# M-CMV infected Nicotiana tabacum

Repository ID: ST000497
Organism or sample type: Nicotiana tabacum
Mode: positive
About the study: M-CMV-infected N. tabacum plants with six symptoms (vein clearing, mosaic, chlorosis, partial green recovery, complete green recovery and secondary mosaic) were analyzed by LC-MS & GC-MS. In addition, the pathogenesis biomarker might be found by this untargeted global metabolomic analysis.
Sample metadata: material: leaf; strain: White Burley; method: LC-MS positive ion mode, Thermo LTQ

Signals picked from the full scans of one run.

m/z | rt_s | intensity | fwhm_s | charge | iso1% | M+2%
307.2 | 126 | 1.8e4 | 2 | - | - | -
238.2 | 126 | 1.6e4 | 3 | - | - | -
309.3 | 126 | 1.4e4 | 2 | - | - | -
403.4 | 126 | 1.3e4 | 2 | - | - | -
483.5 | 126 | 4.0e4 | 2 | - | - | -
294.3 | 126 | 1.2e4 | 4 | - | - | -
91.0 | 127 | 6.6e4 | 39 | - | - | -
157.1 | 127 | 2.4e4 | 16 | - | - | -
139.1 | 127 | 1.8e4 | 43 | - | - | -
388.2 | 127 | 1.7e4 | 2 | - | - | -
293.2 | 127 | 1.3e4 | 3 | - | - | -
295.9 | 128 | 4.6e4 | 9 | - | - | -
257.2 | 128 | 4.0e4 | 2 | - | - | -
384.8 | 128 | 3.7e4 | 4 | - | - | -
385.2 | 128 | 3.5e4 | 4 | - | - | -
440.7 | 128 | 1.9e4 | 7 | 1 | 31 | -
297.0 | 128 | 1.7e4 | 5 | - | - | -
201.0 | 128 | 3.5e4 | 3 | - | - | -
296.3 | 128 | 2.2e4 | 4 | - | - | -
465.5 | 128 | 1.4e4 | 3 | - | - | -
166.1 | 128 | 6.2e4 | 3 | - | - | -
203.1 | 128 | 5.3e4 | 3 | - | - | -
332.1 | 128 | 5.0e4 | 2 | 1 | 21 | 12
235.1 | 128 | 3.7e4 | 3 | - | - | -
337.2 | 128 | 1.2e4 | 2 | 1 | 34 | -
359.1 | 129 | 3.7e4 | 3 | - | - | -
364.2 | 129 | 2.3e4 | 2 | 1 | 27 | -
160.1 | 129 | 2.2e4 | 14 | - | - | -
342.1 | 129 | 1.5e4 | 2 | - | - | -
212.1 | 129 | 4.2e4 | 2 | - | - | -
230.1 | 129 | 2.9e4 | 3 | - | - | -
444.3 | 129 | 2.2e4 | 2 | - | - | -
247.1 | 129 | 2.0e4 | 3 | - | - | -
371.2 | 129 | 1.9e4 | 3 | - | - | -
118.0 | 130 | 5.0e4 | 66 | - | - | -
370.0 | 130 | 3.4e4 | 2 | - | - | -
85.1 | 130 | 3.3e4 | 19 | - | - | -
228.2 | 130 | 2.6e4 | 2 | - | - | -
355.3 | 130 | 1.6e4 | 3 | 1 | 33 | -
372.2 | 130 | 1.3e4 | 3 | - | - | -
236.0 | 130 | 2.2e4 | 38 | - | - | -
208.1 | 130 | 2.4e4 | 2 | - | - | -
387.6 | 131 | 3.2e4 | 3 | - | - | -
173.1 | 131 | 2.6e4 | 4 | - | - | -
387.3 | 131 | 2.1e4 | 3 | - | - | -
253.2 | 131 | 1.3e4 | 5 | - | - | -
130.1 | 132 | 6.5e4 | 2 | - | - | -
351.5 | 132 | 1.2e4 | 9 | - | - | -
300.3 | 133 | 5.9e4 | 2 | - | - | -
301.2 | 133 | 3.4e4 | 2 | - | - | -
158.1 | 133 | 2.6e4 | 3 | - | - | -
423.4 | 133 | 2.4e4 | 2 | 1 | 23 | -
599.6 | 133 | 2.1e4 | 2 | 1 | 60 | -
250.0 | 134 | 2.8e4 | 2 | - | - | -
303.4 | 134 | 2.5e4 | 3 | - | - | -
483.2 | 134 | 2.3e4 | 2 | 1 | 33 | 21
245.2 | 134 | 2.1e4 | 3 | - | - | -
144.1 | 134 | 1.9e4 | 15 | - | - | -
246.0 | 134 | 1.9e4 | 9 | - | - | -
330.2 | 134 | 1.6e4 | 3 | - | - | -
361.2 | 134 | 1.2e4 | 2 | - | - | -
193.0 | 134 | 1.2e4 | 3 | - | - | -
255.3 | 134 | 1.2e4 | 6 | - | - | -
298.2 | 134 | 6.5e4 | 2 | 1 | 20 | -
323.1 | 134 | 2.8e4 | 2 | - | - | -
322.3 | 134 | 1.4e4 | 2 | - | - | -
292.2 | 134 | 1.2e4 | 2 | - | - | -
146.1 | 134 | 5.8e4 | 2 | - | - | -
439.1 | 134 | 4.3e4 | 2 | 1 | 47 | -
438.3 | 134 | 3.2e4 | 2 | - | - | -
328.3 | 134 | 1.9e4 | 2 | - | - | -
243.9 | 134 | 1.7e4 | 3 | - | - | -
515.2 | 135 | 6.8e4 | 2 | 1 | 54 | 28
370.2 | 135 | 5.6e4 | 2 | - | - | -
371.2 | 135 | 3.2e4 | 2 | - | - | -
233.2 | 135 | 2.5e4 | 3 | - | - | -
369.4 | 135 | 2.4e4 | 2 | - | - | -
318.3 | 135 | 1.6e4 | 2 | - | - | -
488.1 | 135 | 5.7e4 | 2 | 1 | 45 | -
441.1 | 135 | 5.2e4 | 2 | 1 | 28 | 12
554.2 | 135 | 4.0e4 | 2 | 1 | 21 | -
282.9 | 135 | 3.2e4 | 2 | - | - | -
293.0 | 135 | 2.4e4 | 2 | - | - | -
495.7 | 135 | 2.4e4 | 2 | - | - | -
891.1 | 135 | 2.0e4 | 1 | - | - | -
372.1 | 135 | 1.6e4 | 2 | 1 | 34 | -
387.1 | 135 | 1.5e4 | 2 | - | - | -
684.3 | 135 | 1.4e4 | 2 | 1 | 49 | -
504.1 | 135 | 1.3e4 | 2 | - | - | -
344.0 | 135 | 1.3e4 | 3 | 1 | 36 | -
178.1 | 136 | 5.1e4 | 2 | - | - | -
417.2 | 136 | 3.5e4 | 2 | - | - | -
340.2 | 136 | 2.0e4 | 3 | - | - | -
341.1 | 136 | 1.7e4 | 3 | - | - | -
839.0 | 136 | 1.4e4 | 2 | - | - | -
758.5 | 136 | 1.3e4 | 2 | - | - | -
647.0 | 136 | 1.3e4 | 2 | - | - | -
208.1 | 136 | 4.6e4 | 3 | - | - | -
487.5 | 136 | 3.4e4 | 1 | - | - | -
415.2 | 136 | 3.2e4 | 2 | 1 | 38 | -
